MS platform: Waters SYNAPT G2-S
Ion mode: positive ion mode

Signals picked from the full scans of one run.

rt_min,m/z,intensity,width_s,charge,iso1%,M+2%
5.22,219.052,7.9e2,17,-,-,-
5.25,214.918,5.1e2,7,-,-,-
5.33,98.955,5.4e2,24,-,-,-
5.46,261.131,1.3e3,12,1,22,-
5.46,72.930,6.7e2,13,-,-,-
5.50,239.147,4.9e2,11,-,-,-
5.51,192.156,5.0e2,8,-,-,-
5.58,98.955,5.8e2,10,-,-,-
5.82,283.176,4.7e2,5,-,-,-
5.85,305.159,8.7e2,7,-,-,-
5.87,301.076,5.5e2,4,-,-,-
5.97,98.955,5.4e2,6,-,-,-
5.98,173.073,5.2e2,3,-,-,-
6.18,349.188,1.0e3,4,1,22,-
6.19,327.204,9.2e2,5,-,-,-
6.20,98.955,8.4e2,10,-,-,-
6.25,195.908,4.7e2,7,-,-,-
6.26,104.002,5.2e2,8,-,-,-
6.27,231.118,6.0e2,11,-,-,-
6.43,213.107,2.1e3,9,1,10,-
6.48,393.217,1.1e3,3,-,-,-
6.48,280.098,6.9e2,8,-,-,-
6.48,139.982,5.9e2,12,-,-,-
6.50,371.235,6.6e2,8,-,-,-
6.50,388.260,5.2e2,6,-,-,-
6.50,174.181,4.7e2,7,-,-,-
6.64,215.123,1.2e4,12,1,12,-
6.64,277.097,8.0e2,12,-,-,-
6.67,231.097,5.5e2,12,-,-,-
6.69,171.145,4.7e2,10,-,-,-
6.75,432.292,5.2e2,7,-,-,-
6.77,437.245,6.1e2,6,-,-,-
6.83,217.101,5.0e2,16,-,-,-
6.88,104.002,5.2e2,7,-,-,-
6.96,476.319,1.4e3,5,-,-,-
6.97,481.274,5.6e2,6,1,22,-
6.99,459.291,6.5e2,5,-,-,-
7.12,520.348,1.2e3,6,1,33,-
7.13,525.304,8.0e2,8,-,-,-
7.13,520.354,5.5e2,10,-,-,-
7.18,213.108,4.7e2,6,-,-,-
7.21,157.079,4.9e2,16,-,-,-
7.24,564.378,1.0e3,4,1,25,-
7.28,280.095,7.5e2,12,-,-,-
7.33,608.405,7.5e2,5,-,-,-
7.41,194.113,4.8e2,12,-,-,-
7.44,652.435,4.8e2,4,-,-,-
7.44,200.142,4.7e2,13,-,-,-
7.59,182.186,5.3e3,7,1,13,-
7.62,271.153,3.9e3,19,1,20,-
7.65,271.152,3.5e3,11,1,22,-
7.65,287.147,5.1e2,24,-,-,-
7.67,273.168,3.1e4,8,1,12,2
7.67,335.142,1.1e3,8,-,-,-
7.67,289.142,1.0e3,10,-,-,-
7.67,251.185,7.3e2,10,-,-,-
7.73,239.088,1.8e4,9,1,9,-
7.73,217.104,6.9e3,9,1,12,-
7.73,173.076,4.5e3,11,-,-,-
7.73,155.065,3.0e3,9,1,11,-
7.73,111.038,1.0e3,9,-,-,-
7.76,229.139,7.8e3,15,1,12,-
7.76,141.953,7.4e2,58,-,-,-
7.76,255.063,6.5e2,11,-,-,-
7.81,243.119,8.0e2,11,-,-,-
7.81,102.007,5.4e2,63,-,-,-
7.97,227.058,8.2e2,13,-,-,-
7.98,211.092,5.5e2,4,-,-,-
8.04,185.111,3.4e3,8,1,17,-
8.04,104.064,4.9e2,25,-,-,-
8.07,200.142,5.0e2,15,-,-,-
8.09,257.136,1.0e4,8,1,13,-
8.09,236.166,1.7e3,22,1,15,-
8.09,126.965,5.0e2,36,-,-,-
8.15,194.113,4.7e2,9,-,-,-
8.22,96.954,4.1e3,214,-,-,-
8.22,84.953,1.2e3,246,-,-,-
8.22,177.123,9.9e2,8,-,-,-
8.22,195.909,5.1e2,16,-,-,-
8.24,331.212,7.0e3,8,1,15,-
8.24,255.119,2.7e3,8,-,-,-
8.24,347.185,7.0e2,8,-,-,-
8.24,309.230,6.1e2,7,-,-,-
8.29,179.102,6.9e2,6,-,-,-
8.34,137.982,1.8e3,195,-,-,-
8.35,329.197,1.6e3,10,1,16,-
8.37,161.091,1.8e3,7,1,11,-
8.37,171.144,7.8e2,8,-,-,-
8.39,233.077,1.2e4,8,1,10,-
8.39,149.055,4.1e3,8,1,15,-
8.39,105.027,1.5e3,8,-,-,-
8.39,133.058,8.9e2,10,-,-,-
8.44,192.156,6.6e2,14,-,-,-
8.48,257.137,6.3e2,10,-,-,-
8.48,211.061,5.4e2,10,-,-,-
8.55,277.105,1.7e3,6,-,-,-
8.55,213.107,1.1e3,15,-,-,-
8.58,301.163,8.5e2,7,-,-,-
8.58,199.128,6.2e2,9,-,-,-
8.60,232.988,4.1e3,6,-,-,-
8.60,234.984,2.7e3,6,-,-,-
8.60,170.994,1.3e3,6,-,-,-
8.60,108.999,9.6e2,6,-,-,-
8.60,254.970,5.5e2,6,-,-,-
8.60,130.961,4.8e2,41,-,-,-
8.65,72.930,5.9e2,13,-,-,-
8.65,141.953,5.9e2,13,-,-,-
8.75,389.258,1.3e3,7,1,19,-
8.75,280.097,1.0e3,111,-,-,-
8.75,367.277,5.7e2,6,-,-,-
8.78,315.180,8.4e3,9,1,19,-
8.78,331.155,4.8e2,9,-,-,-
8.85,252.025,8.3e2,19,1,27,-
8.85,151.052,5.3e2,23,-,-,-
8.88,76.998,8.1e2,38,-,-,-
8.88,138.039,7.7e2,18,-,-,-
8.94,190.930,5.5e2,15,-,-,-
8.96,178.064,7.4e2,20,-,-,-
8.96,174.008,5.3e2,32,-,-,-
8.96,91.014,5.1e2,20,-,-,-
8.98,137.036,5.1e3,38,-,-,-
8.98,173.160,7.1e2,4,-,-,-
9.01,313.164,2.2e3,7,-,-,-
9.06,226.179,7.6e2,5,-,-,-
9.06,266.173,6.6e2,6,-,-,-
9.06,208.167,4.7e2,4,-,-,-
9.15,301.077,6.3e2,30,-,-,-
9.20,270.963,3.5e3,7,-,-,-
9.20,272.960,1.1e3,4,-,-,-
9.20,144.977,8.3e2,8,-,-,-
9.20,206.971,7.8e2,5,-,-,-
9.20,292.946,4.9e2,4,-,-,-
9.22,268.966,3.1e3,7,-,-,-
9.22,225.042,7.6e2,7,-,-,-
9.22,415.244,5.7e2,6,-,-,-
9.22,173.074,5.5e2,20,-,-,-
9.22,208.968,4.8e2,7,-,-,-
9.22,170.993,4.7e2,3,-,-,-
9.24,299.112,1.8e3,6,-,-,-
9.31,285.133,7.1e2,7,-,-,-
9.32,173.077,5.2e2,18,-,-,-
9.35,284.962,4.8e2,4,-,-,-
9.35,286.960,4.8e2,6,-,-,-
9.37,373.226,1.6e3,7,1,21,-
9.42,213.144,1.8e4,8,1,9,-
9.45,118.059,6.0e2,11,-,-,-
9.50,105.027,1.1e3,13,-,-,-
9.50,218.151,9.3e2,9,-,-,-
9.50,273.169,8.1e2,30,-,-,-
9.50,257.135,4.9e2,16,-,-,-
9.52,261.110,3.2e4,10,1,13,2
9.52,163.071,1.9e3,13,1,11,-
9.52,277.084,7.5e2,8,-,-,-
9.52,199.176,5.6e2,10,-,-,-
9.60,229.139,6.0e2,21,-,-,-
9.62,301.077,9.0e2,11,-,-,-
9.62,227.123,5.7e2,7,-,-,-
9.64,283.152,1.1e3,9,-,-,-
9.64,243.157,7.2e2,7,-,-,-
9.70,250.177,2.3e3,8,1,16,-
9.73,192.135,2.4e3,8,-,-,-
9.73,141.978,7.6e2,44,-,-,-
9.73,112.949,4.9e2,5,-,-,-
9.78,181.118,8.9e2,6,-,-,-
9.79,357.285,1.4e3,4,1,23,-
9.79,308.210,6.8e2,15,-,-,-
9.79,297.218,5.2e2,7,-,-,-
9.81,259.094,1.5e3,6,1,18,-
9.83,240.231,4.4e3,4,1,14,-
9.83,381.258,3.9e3,7,1,19,9
9.83,365.283,2.8e3,7,1,18,-
9.83,343.300,1.8e3,5,-,-,-
9.83,343.192,5.2e2,7,-,-,-
9.86,365.175,7.8e2,6,-,-,-
9.86,237.147,4.9e2,9,-,-,-
9.87,273.167,6.5e2,22,-,-,-
9.90,184.880,4.8e2,5,-,-,-
9.91,289.179,1.5e3,6,-,-,-
9.93,305.154,7.6e2,4,-,-,-
9.93,102.085,5.5e2,4,-,-,-
9.94,158.149,4.4e3,6,-,-,-
9.94,244.262,1.9e3,6,-,-,-
9.96,325.216,2.5e3,8,-,-,-
9.96,365.209,1.4e3,7,-,-,-
9.96,381.185,8.2e2,11,-,-,-
9.96,250.185,4.7e2,8,-,-,-
10.00,357.285,1.0e6,7,1,31,4
10.00,339.273,8.3e4,7,1,22,-
10.00,321.261,3.2e4,7,1,21,-
10.00,275.201,1.9e4,7,1,19,-
10.00,247.168,1.3e4,7,-,-,-
10.00,215.177,1.1e4,6,-,-,-
10.00,243.209,1.0e4,7,-,-,-
10.00,201.161,9.9e3,6,-,-,-
10.00,175.144,7.7e3,7,-,-,-
10.00,221.151,7.3e3,7,-,-,-
10.00,261.184,6.6e3,8,-,-,-
10.00,257.226,6.5e3,7,-,-,-
10.00,229.193,6.3e3,6,-,-,-
10.00,411.206,6.1e3,6,-,-,-
10.00,189.160,5.9e3,8,1,13,-
10.00,147.112,5.7e3,6,-,-,-
10.00,490.260,5.7e3,7,1,37,39
10.00,135.111,5.3e3,7,-,-,-
10.00,195.134,5.2e3,7,-,-,-
10.00,395.233,5.0e3,9,-,-,-
10.00,301.218,4.2e3,7,-,-,-
10.00,181.118,4.1e3,7,-,-,-
10.00,207.135,4.1e3,7,-,-,-
10.00,149.128,3.9e3,8,-,-,-
10.00,133.095,3.8e3,7,-,-,-
10.00,203.176,3.7e3,7,-,-,-
10.00,159.112,3.4e3,8,-,-,-
10.00,119.079,3.2e3,7,-,-,-
10.00,410.198,3.2e3,7,-,-,-
10.00,235.167,2.9e3,8,-,-,-
10.00,249.184,2.9e3,9,1,16,-
10.00,472.286,2.6e3,7,-,-,-
10.00,187.144,2.6e3,6,-,-,-
10.00,289.217,2.5e3,7,-,-,-
10.00,488.259,2.5e3,7,1,28,-
10.00,163.143,2.4e3,7,-,-,-
10.00,431.257,2.4e3,7,-,-,-
10.00,145.096,2.3e3,8,-,-,-
10.00,121.095,2.1e3,9,-,-,-
10.00,173.128,2.1e3,7,-,-,-
10.00,193.118,2.0e3,7,-,-,-
10.00,105.063,2.0e3,7,-,-,-
10.00,437.269,2.0e3,9,-,-,-
10.00,118.059,1.9e3,7,-,-,-
10.00,131.079,1.8e3,7,-,-,-
10.00,107.079,1.8e3,7,-,-,-
10.00,211.145,1.7e3,6,-,-,-
10.00,287.202,1.7e3,7,-,-,-
10.00,177.123,1.6e3,7,-,-,-
10.00,128.056,1.5e3,9,-,-,-
10.00,487.253,1.4e3,11,-,-,-
10.00,459.254,1.4e3,6,-,-,-
10.00,477.266,1.4e3,7,-,-,-
10.00,199.145,1.3e3,9,-,-,-
10.00,167.102,1.3e3,6,-,-,-
10.00,218.627,1.3e3,6,-,-,-
10.00,93.063,1.2e3,7,-,-,-
10.00,163.107,1.2e3,9,-,-,-
10.00,198.113,1.2e3,6,-,-,-
10.00,95.079,1.2e3,7,-,-,-
10.00,225.162,1.2e3,9,-,-,-
10.00,213.161,1.2e3,7,-,-,-
10.00,203.140,1.2e3,6,-,-,-
10.00,81.063,1.1e3,7,-,-,-
10.00,109.095,1.1e3,6,-,-,-
10.00,177.160,9.7e2,8,-,-,-
10.00,209.150,9.7e2,11,-,-,-
10.00,263.200,9.4e2,6,-,-,-
10.00,129.064,9.2e2,6,-,-,-
10.00,91.047,8.1e2,6,-,-,-
10.00,376.301,8.1e2,6,-,-,-
10.00,441.240,7.8e2,9,-,-,-
10.00,233.152,7.7e2,7,-,-,-
10.00,171.113,7.7e2,7,-,-,-
10.00,197.128,7.5e2,8,-,-,-
10.00,297.222,6.3e2,11,-,-,-
10.00,223.166,6.1e2,6,-,-,-
10.00,161.090,5.3e2,12,-,-,-
10.00,153.086,5.0e2,7,-,-,-
10.00,236.167,4.9e2,12,-,-,-
10.00,179.102,4.7e2,7,-,-,-
10.03,161.127,4.9e3,12,1,18,-
10.03,288.291,4.0e3,7,-,-,-
10.03,183.111,5.8e2,12,-,-,-
10.03,351.261,4.9e2,22,-,-,-
10.06,244.262,2.9e3,6,1,23,-
10.06,230.246,2.4e3,6,-,-,-
10.06,611.269,2.3e3,8,-,-,-
10.06,271.188,2.2e3,12,-,-,-
10.06,172.165,1.9e3,11,-,-,-
10.06,627.242,1.4e3,12,-,-,-
10.06,214.250,1.3e3,8,-,-,-
10.12,229.141,6.5e2,17,-,-,-
10.12,219.136,5.1e2,13,-,-,-
10.14,191.139,9.2e2,38,-,-,-
10.14,237.146,6.3e2,6,-,-,-
10.15,255.156,1.8e3,4,-,-,-
10.17,103.949,5.5e2,34,-,-,-
10.18,299.185,1.5e3,4,-,-,-
10.18,171.134,9.3e2,5,-,-,-
10.21,395.175,9.3e2,7,-,-,-
10.23,373.192,9.3e2,5,-,-,-
10.23,411.151,7.5e2,6,-,-,-
10.23,184.881,5.4e2,31,-,-,-
10.27,271.187,5.7e2,6,-,-,-
10.29,149.018,6.5e3,6,1,5,-
10.29,245.077,4.4e3,7,1,13,-
10.29,209.151,6.8e2,12,-,-,-
10.29,163.034,6.5e2,7,-,-,-
10.29,307.136,4.9e2,8,-,-,-
10.34,172.165,7.3e2,7,-,-,-
10.34,213.144,4.7e2,11,-,-,-
10.36,267.155,5.5e2,8,-,-,-
10.37,269.173,7.0e2,7,-,-,-
10.37,267.158,5.5e2,12,-,-,-
10.37,255.157,4.7e2,3,-,-,-
10.39,299.184,6.4e2,7,-,-,-
10.39,419.183,6.2e2,9,-,-,-
10.39,339.255,5.9e2,5,-,-,-
10.40,252.996,1.8e3,7,-,-,-
10.40,329.009,1.1e3,6,-,-,-
10.40,176.985,9.6e2,7,-,-,-
10.40,331.005,4.8e2,5,-,-,-
10.43,174.988,2.9e3,7,-,-,-
10.43,348.995,2.8e3,6,-,-,-
10.43,350.992,2.8e3,7,1,12,39
10.43,251.000,2.8e3,7,-,-,-
10.43,98.978,2.4e3,6,-,-,-
10.43,460.206,2.1e3,6,1,23,-
10.43,327.012,1.7e3,5,-,-,-
10.43,476.179,1.7e3,4,1,26,-
10.43,376.265,1.6e3,6,-,-,-
10.43,785.310,1.4e3,7,1,43,-
10.43,769.339,1.1e3,7,1,45,-
10.43,249.184,4.8e2,15,-,-,-
10.47,476.183,5.6e2,12,-,-,-
10.51,350.259,1.9e3,26,1,25,-
10.51,252.122,1.6e3,5,1,20,-
10.55,182.958,4.8e2,27,-,-,-
10.57,214.124,2.6e3,5,-,-,-
10.57,623.411,4.8e2,5,-,-,-
10.58,215.124,1.1e3,14,-,-,-
10.58,579.380,5.9e2,7,2,61,-
10.58,72.930,5.7e2,16,-,-,-
10.59,325.215,8.8e2,3,1,22,-
10.59,557.366,5.9e2,4,2,74,-
10.59,349.111,4.8e2,5,-,-,-
10.60,272.295,7.4e2,3,-,-,-
10.60,316.287,4.8e2,3,-,-,-
10.61,523.189,8.4e2,7,-,-,-
10.61,285.205,8.0e2,5,-,-,-
10.61,507.214,5.9e2,8,-,-,-
10.61,228.268,5.1e2,3,-,-,-
10.62,329.233,2.3e3,5,1,7,-
10.62,124.959,5.6e2,12,-,-,-
10.62,345.209,5.1e2,18,-,-,-
10.64,437.204,7.1e3,6,1,27,-
10.64,415.220,4.1e3,5,1,31,-
10.64,119.079,2.0e3,6,-,-,-
10.64,228.266,5.3e2,10,-,-,-
10.64,183.110,4.9e2,13,-,-,-
10.68,453.179,1.5e4,5,1,25,-
10.68,374.333,1.7e3,6,-,-,-
10.68,393.315,1.0e3,7,-,-,-
10.71,304.301,2.0e3,5,-,-,-
10.71,409.291,1.7e3,7,-,-,-
10.71,316.323,6.9e2,8,-,-,-
10.72,209.187,2.0e3,8,1,15,-
10.72,258.279,1.6e3,6,1,14,-
10.72,272.297,7.3e2,8,-,-,-
10.76,141.953,7.6e2,18,-,-,-
10.78,213.182,6.6e2,5,-,-,-
10.80,399.160,5.0e2,8,-,-,-
10.80,119.080,4.7e2,8,-,-,-
10.80,377.173,5.9e2,5,-,-,-
10.81,399.154,4.7e2,5,-,-,-
10.83,239.161,1.1e3,5,-,-,-
10.83,254.084,7.8e2,3,-,-,-
10.84,241.177,1.0e3,5,-,-,-
10.84,239.087,5.5e2,8,1,24,30
10.85,219.172,5.8e2,5,-,-,-
10.87,285.205,5.7e3,5,1,19,-
10.87,357.285,2.3e3,5,1,35,-
10.87,301.180,1.2e3,5,-,-,-
10.87,115.958,6.5e2,30,-,-,-
10.87,151.092,4.9e2,5,-,-,-
10.89,329.233,9.5e2,5,-,-,-
10.91,293.210,1.7e3,8,1,20,-
10.91,135.112,7.1e2,9,-,-,-
10.91,249.183,4.7e2,8,-,-,-
10.92,353.215,1.4e3,9,1,35,22
10.92,309.186,7.9e2,14,-,-,-
10.92,191.176,7.6e2,8,-,-,-
10.92,327.217,6.6e2,8,-,-,-
10.92,516.260,5.0e2,6,-,-,-
10.92,301.077,5.0e2,29,-,-,-
10.92,523.208,4.8e2,7,-,-,-
10.92,288.254,4.7e2,7,-,-,-
10.94,337.239,3.0e3,9,1,17,-
10.98,186.182,3.0e3,10,-,-,-
10.98,285.096,1.2e3,10,1,25,-
10.98,341.198,5.2e2,10,-,-,-
11.00,337.109,3.2e4,7,1,16,3
11.00,149.055,5.7e3,7,1,10,-
11.00,353.084,3.5e3,6,1,18,-
11.00,435.209,2.3e3,10,1,22,-
11.00,451.184,1.6e3,11,1,25,-
11.00,105.027,1.5e3,7,-,-,-
11.00,321.132,5.3e2,5,-,-,-
11.00,118.059,5.2e2,15,-,-,-
11.04,253.141,1.5e3,5,-,-,-
11.04,597.253,9.3e2,7,-,-,-
11.04,357.243,8.7e2,6,-,-,-
11.04,307.190,6.1e2,12,-,-,-
